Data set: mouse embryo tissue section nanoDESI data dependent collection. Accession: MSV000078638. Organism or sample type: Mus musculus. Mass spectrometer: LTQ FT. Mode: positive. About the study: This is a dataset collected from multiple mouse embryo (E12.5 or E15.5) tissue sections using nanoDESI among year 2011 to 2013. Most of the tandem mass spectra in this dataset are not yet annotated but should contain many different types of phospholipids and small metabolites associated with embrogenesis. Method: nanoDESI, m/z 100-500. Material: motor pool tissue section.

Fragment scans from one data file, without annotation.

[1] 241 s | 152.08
strong (>30%): 76.002 120.035 121.071
medium (5-30%): 69.029 82.980 90.988 105.137 108.088 111.067 133.130 134.144 135.064
weak (<5%): 57.909 77.051 82.040 106.039 110.046 128.000

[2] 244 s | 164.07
strong (>30%): 60.071 61.058 103.008 104.001 119.942
medium (5-30%): 102.056 104.934 120.891
weak (<5%): 62.058 63.013 80.976 85.080 86.021 131.089 132.091 146.065 146.983

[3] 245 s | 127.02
strong (>30%): 99.062 109.081
medium (5-30%): 108.059
weak (<5%): 98.130

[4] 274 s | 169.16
strong (>30%): 150.996 151.999
medium (5-30%): 100.106 109.064
weak (<5%): 84.094 124.095 137.181 150.180

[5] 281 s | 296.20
strong (>30%): 104.028 236.988
medium (5-30%): 184.036 207.188 235.182 277.133
weak (<5%): 123.089 137.128 141.147 155.130 170.091 177.162 179.076 181.147 195.166 221.205 223.141 226.169 236.171 238.198 239.146 249.112 251.207 252.228 263.203 265.231 278.195 279.163

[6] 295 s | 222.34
strong (>30%): 153.132
medium (5-30%): 104.090 205.140
weak (<5%): 70.045 105.095 110.147 134.085 148.077 151.069 162.953 179.192 193.238

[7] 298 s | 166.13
strong (>30%): 100.064 122.026
medium (5-30%): 90.028 94.093 138.122
weak (<5%): 121.126 123.089

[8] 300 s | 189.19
strong (>30%): 130.006 171.125
medium (5-30%): 117.028 170.215 172.180
weak (<5%): 131.136 144.155

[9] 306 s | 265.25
strong (>30%): 129.172 137.165 191.215
weak (<5%): 144.182

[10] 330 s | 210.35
strong (>30%): 193.140
medium (5-30%): 139.162
weak (<5%): 141.176 192.228

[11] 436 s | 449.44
strong (>30%): 337.249
medium (5-30%): 199.110 215.186 338.248
weak (<5%): 243.182

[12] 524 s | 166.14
strong (>30%): 100.061 122.035
medium (5-30%): 79.074 94.023 120.049 120.950 135.910 138.058
weak (<5%): 58.067 83.098 93.054 105.095 123.002 148.062 149.091 153.061

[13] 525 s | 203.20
strong (>30%): 129.090 140.856 142.932
medium (5-30%): 116.049 158.102 159.055 172.074 183.915 185.067
weak (<5%): 96.959 100.076 112.095 133.164 134.993 141.964 144.078 171.139 185.962

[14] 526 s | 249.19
strong (>30%): 118.028 189.047
medium (5-30%): 85.008 112.950 114.937 136.013 166.970 188.062 191.107 192.024 212.913 216.100 230.053 231.024
weak (<5%): 97.102 103.080 105.018 120.095 145.095 149.822 151.065 179.161 190.182 204.010 205.109 206.954 217.167 232.087

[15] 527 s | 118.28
strong (>30%): 58.055 100.069
medium (5-30%): 72.059 101.125
weak (<5%): 86.051 105.954

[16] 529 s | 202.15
strong (>30%): 140.896 141.942 142.939 183.952
medium (5-30%): 130.074 158.897
weak (<5%): 127.150 129.088 144.163 158.043 165.080 169.138 183.070 185.068

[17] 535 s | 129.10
strong (>30%): 109.964 111.051 112.112
medium (5-30%): 69.051 83.054 86.122 97.062
weak (<5%): 86.996 96.093 101.048

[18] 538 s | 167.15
strong (>30%): 100.056 122.018 134.967 135.963
medium (5-30%): 69.075 94.090 109.092 120.047 123.052 139.117 149.101
weak (<5%): 72.095 83.040 95.093 99.011 106.968 121.048 134.105 137.054 138.091 140.069 150.190

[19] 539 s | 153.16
strong (>30%): 94.899 108.909 120.094 136.177
medium (5-30%): 82.083 108.089 110.067 111.070 121.032 134.136 135.105
weak (<5%): 70.017 83.089 89.066 93.081 96.090 105.864 125.011 137.960 141.095 147.092

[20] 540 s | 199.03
strong (>30%): 138.946 181.015
medium (5-30%): 113.061 138.000 153.149 154.025 155.105 166.121 167.139 180.023
weak (<5%): 68.975 80.974 83.055 98.996 114.075 114.976 116.939 122.066 123.033 124.094 125.069 129.104 137.134 140.132 152.062 156.104 182.066

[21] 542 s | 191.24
strong (>30%): 172.977 173.963
medium (5-30%): 114.873 122.867 130.165 145.114 146.098 149.973 174.927
weak (<5%): 63.023 116.859 131.176 132.139 144.022 158.124

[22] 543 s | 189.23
strong (>30%): 130.028 144.045 152.881 171.108 172.076
medium (5-30%): 60.069 100.042 112.863 114.852 117.016 124.007 131.120 170.120
weak (<5%): 72.083 84.111 114.124 118.036 126.151 127.107 128.992 145.032 146.092 147.174 155.133 156.156 157.101 172.993

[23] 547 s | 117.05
strong (>30%): 98.071 100.050
medium (5-30%): 84.043 99.131
weak (<5%): 85.090 88.034

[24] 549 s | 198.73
strong (>30%): 138.985 181.050
medium (5-30%): 113.029 114.973 137.988 153.033 153.913 155.118 166.106 167.088 180.018
weak (<5%): 70.093 81.039 83.033 112.077 117.039 122.051 123.099 124.146 137.125 140.168 152.002 163.165 170.175 182.195

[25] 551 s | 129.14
strong (>30%): 110.046 111.093
medium (5-30%): 69.014 83.104 87.008 96.061 97.089 100.105

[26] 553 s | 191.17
strong (>30%): 173.021 173.985
medium (5-30%): 114.902 122.879 130.032 145.128 146.116 149.947 174.943
weak (<5%): 63.092 108.075 117.022 117.938 131.053 144.152 147.013 154.968 158.121 172.120

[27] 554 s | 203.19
strong (>30%): 129.094 140.891
medium (5-30%): 116.050 142.905 158.083 158.900 183.878
weak (<5%): 88.012 112.069 120.085 133.173 133.981 134.931 164.932 171.138 172.135 185.007 186.101

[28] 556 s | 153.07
strong (>30%): 69.027 94.893 108.928 120.038 136.146
medium (5-30%): 108.103 110.136 111.033 121.052 125.066 134.085 135.038 136.987
weak (<5%): 64.039 89.067 91.046 96.962 138.133

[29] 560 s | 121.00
strong (>30%): 63.007 74.105 77.006 102.989
medium (5-30%): 84.091 92.000

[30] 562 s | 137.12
strong (>30%): 69.019 79.010 92.991 94.068 119.002 121.069
